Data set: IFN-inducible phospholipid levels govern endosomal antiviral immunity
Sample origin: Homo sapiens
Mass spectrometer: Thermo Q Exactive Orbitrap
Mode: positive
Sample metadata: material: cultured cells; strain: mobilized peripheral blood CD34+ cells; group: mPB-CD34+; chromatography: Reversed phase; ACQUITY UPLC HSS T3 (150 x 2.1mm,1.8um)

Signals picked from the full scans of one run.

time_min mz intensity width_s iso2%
0.87 344.0589 4.3e4 7 -
0.87 400.9009 3.1e4 3 -
0.87 324.0588 2.9e4 5 -
0.87 354.8659 2.8e4 5 -
0.87 413.8666 2.4e4 5 -
0.87 256.9856 1.7e4 3 -
0.87 635.1410 1.6e4 4 -
0.87 387.9564 1.5e4 4 -
0.89 414.8838 8.6e4 5 -
0.89 306.0754 8.1e4 6 -
0.89 300.0879 7.8e4 6 -
0.89 131.0243 7.2e4 6 -
0.89 238.0151 6.8e4 7 -
0.89 364.0643 4.7e4 4 -
0.89 354.9616 3.9e4 5 -
0.89 316.9614 3.9e4 5 -
0.89 325.0429 3.3e4 4 -
0.89 238.9522 3.2e4 5 -
0.89 344.0791 3.2e4 4 -
0.89 177.9575 2.3e4 5 -
0.89 236.9945 2.3e4 3 -
0.89 350.8942 1.9e4 4 -
0.89 298.0730 1.7e4 4 -
0.89 411.9123 1.7e4 4 -
0.90 218.9841 9.3e4 7 -
0.90 391.8836 8.5e4 5 -
0.90 294.9048 8.3e4 5 -
0.90 460.8242 8.0e4 5 -
0.90 334.9336 7.8e4 5 -
0.90 236.9568 7.5e4 7 -
0.90 392.9422 7.3e4 5 -
0.90 332.8841 6.3e4 5 -
0.90 253.1280 6.3e4 4 -
0.90 211.1935 5.7e4 5 -
0.90 335.9920 5.7e4 5 -
0.90 402.2124 5.2e4 5 -
0.90 448.8339 4.9e4 4 -
0.90 314.1810 4.7e4 4 -
0.90 227.2060 4.6e4 5 -
0.90 376.9650 3.9e4 5 -
0.90 307.1500 3.9e4 3 -
0.90 270.1547 3.6e4 3 -
0.90 354.0956 3.5e4 4 -
0.90 274.0920 3.4e4 4 -
0.90 393.8782 3.2e4 4 -
0.90 304.0658 3.2e4 5 -
0.90 279.0413 3.0e4 5 -
0.90 294.9653 2.9e4 5 -
0.90 247.0577 2.9e4 4 -
0.90 482.8063 2.7e4 5 -
0.90 402.2318 2.6e4 4 -
0.90 292.1027 2.4e4 3 -
0.90 364.1161 2.4e4 4 -
0.90 351.8543 2.3e4 4 -
0.90 210.1339 2.2e4 5 -
0.90 320.0140 2.0e4 5 -
0.90 205.9305 1.9e4 3 -
0.90 243.1828 1.8e4 4 -
0.90 263.1236 1.7e4 4 -
0.90 546.8108 1.5e4 4 -
0.92 507.9180 8.8e4 4 -
0.92 409.9410 8.8e4 4 -
0.92 311.9642 8.7e4 4 -
0.92 213.9874 7.6e4 4 -
0.92 293.9069 7.5e4 5 -
0.92 136.0617 7.5e4 5 -
0.92 228.1957 7.0e4 5 -
0.92 275.9345 7.0e4 5 -
0.92 206.1023 6.2e4 5 -
0.92 449.8323 5.6e4 5 -
0.92 204.0865 5.3e4 5 -
0.92 165.0757 5.1e4 3 -
0.92 358.2063 4.7e4 5 -
0.92 528.8386 4.3e4 5 -
0.92 588.8677 4.2e4 3 -
0.92 357.9341 3.7e4 4 -
0.92 176.0553 3.7e4 4 -
0.92 174.1125 3.4e4 5 -
0.92 703.8720 3.2e4 3 -
0.92 266.9666 2.9e4 3 -
0.92 231.0973 2.9e4 4 -
0.92 226.1800 2.9e4 5 -
0.92 293.0976 2.8e4 4 -
0.92 256.9277 2.8e4 4 -
0.92 350.8558 2.7e4 4 -
0.92 450.8299 2.7e4 4 -
0.92 379.0926 2.6e4 4 -
0.92 172.0603 2.5e4 3 -
0.92 205.0819 2.3e4 3 -
0.92 186.0762 2.2e4 4 -
0.92 353.9653 2.0e4 4 -
0.92 150.1124 1.9e4 4 -
0.92 410.9148 1.6e4 3 -
0.92 187.0002 1.6e4 4 -
0.93 397.0443 1.0e5 3 -
0.93 204.0437 9.9e4 3 -
0.93 874.0720 9.2e4 3 -
0.93 1202.0766 8.9e4 3 -
0.93 656.0693 8.9e4 3 -
0.93 447.0507 8.7e4 3 -
0.93 307.0835 7.8e4 3 -
0.93 189.0869 7.8e4 5 -
0.93 337.0509 7.7e4 3 -
0.93 505.0477 7.7e4 3 -
0.93 609.0567 7.4e4 3 -
0.93 284.2219 6.8e4 5 -
0.93 220.1179 6.5e4 3 -
0.93 171.0763 6.1e4 5 -
0.93 190.1073 5.4e4 5 -
0.93 141.0311 4.5e4 4 -
0.93 241.2217 4.5e4 5 -
0.93 312.5465 4.2e4 3 -
0.93 242.1749 3.6e4 4 -
0.93 138.0549 2.1e4 5 -
0.93 201.0869 1.9e4 3 -
0.95 452.0443 1.0e5 3 -
0.95 289.0407 9.8e4 3 -
0.95 232.0432 7.4e4 3 -
0.95 341.0443 6.6e4 3 -
0.95 234.0401 3.8e4 3 -
0.95 723.0511 3.6e4 3 -
1.13 281.9518 1.0e5 7 -
1.13 300.9669 9.8e4 3 -
1.13 577.0234 9.5e4 3 -
1.13 464.9730 7.9e4 3 -
1.13 322.8448 7.5e4 4 -
1.13 554.9630 7.2e4 4 -
1.13 280.9540 6.5e4 7 -
1.13 414.9551 5.2e4 4 -
1.15 249.0112 8.2e4 4 -
1.15 328.8528 8.0e4 5 -
1.15 598.9902 6.6e4 4 -
1.15 434.9839 5.6e4 4 -
1.15 278.8810 5.6e4 5 -
1.15 266.8782 5.2e4 3 -
1.16 156.0787 9.5e4 5 -
1.16 184.0736 8.7e4 13 -
1.16 233.0788 8.3e4 4 -
1.16 184.9774 6.4e4 3 -
1.16 359.2404 6.3e4 11 -
1.16 198.1602 3.8e4 5 -
1.16 301.1413 2.5e4 3 -
1.18 437.2358 9.4e4 4 -
1.18 181.0238 9.3e4 4 -
1.18 453.2098 8.5e4 4 -
1.18 153.0635 8.5e4 9 -
1.18 275.1099 8.0e4 3 -
1.18 345.0298 7.3e4 4 -
1.18 481.2621 7.2e4 3 -
1.18 363.1628 7.0e4 4 -
1.18 239.1490 6.7e4 4 -
1.18 126.0892 5.9e4 9 -
1.18 497.2361 5.6e4 4 -
1.18 263.0271 4.6e4 4 -
1.18 541.2624 4.5e4 4 -
1.18 180.9785 3.7e4 9 -
1.18 195.1230 3.4e4 9 -
1.18 257.2197 3.3e4 4 -
1.18 335.1103 2.8e4 4 -
1.18 569.3143 2.6e4 4 -
1.18 132.1021 2.2e4 5 -
1.18 202.1803 9.1e4 5 -
1.18 388.2542 8.4e4 5 -
1.18 344.2281 8.4e4 5 -
1.18 283.1754 7.1e4 5 -
1.18 231.1204 6.2e4 4 -
1.18 170.0943 6.0e4 5 -
1.18 178.1228 3.6e4 330 -
1.18 241.0361 3.5e4 11 -
1.18 240.9757 2.8e4 15 -
1.18 167.0791 2.4e4 7 -
1.18 195.0878 2.0e4 4 -
1.18 463.0152 1.8e4 5 -
1.18 309.1320 1.7e4 4 -
1.21 289.1624 7.6e4 4 -
1.21 239.9779 1.2e4 16 -
1.21 245.1862 6.8e4 5 -
1.21 272.1858 2.9e4 5 -
1.21 302.8289 1.0e4 11 -
1.21 167.1068 9.3e3 69 -
1.24 266.1518 2.0e4 7 -
1.24 425.1365 1.5e4 7 -
1.24 288.2172 1.2e4 4 -
1.24 195.1469 1.5e4 11 -
1.24 380.8037 1.2e4 21 -
1.27 245.1362 5.3e4 7 -
1.27 215.1256 5.3e4 5 -
1.27 139.0732 4.4e4 5 -
1.27 240.1808 3.9e4 5 -
1.27 470.7943 1.4e4 15 -
1.27 510.8127 1.2e4 17 -
1.27 506.7708 1.1e4 15 -
1.27 332.8948 7.9e3 16 -
1.27 432.8380 7.8e3 7 -
1.27 590.7527 7.6e3 11 -
1.27 366.8673 7.6e3 6 -
1.30 374.8795 1.5e4 11 -
1.30 259.1518 1.4e4 8 -
1.30 169.0861 1.3e4 11 -
1.30 390.8532 1.1e4 17 -
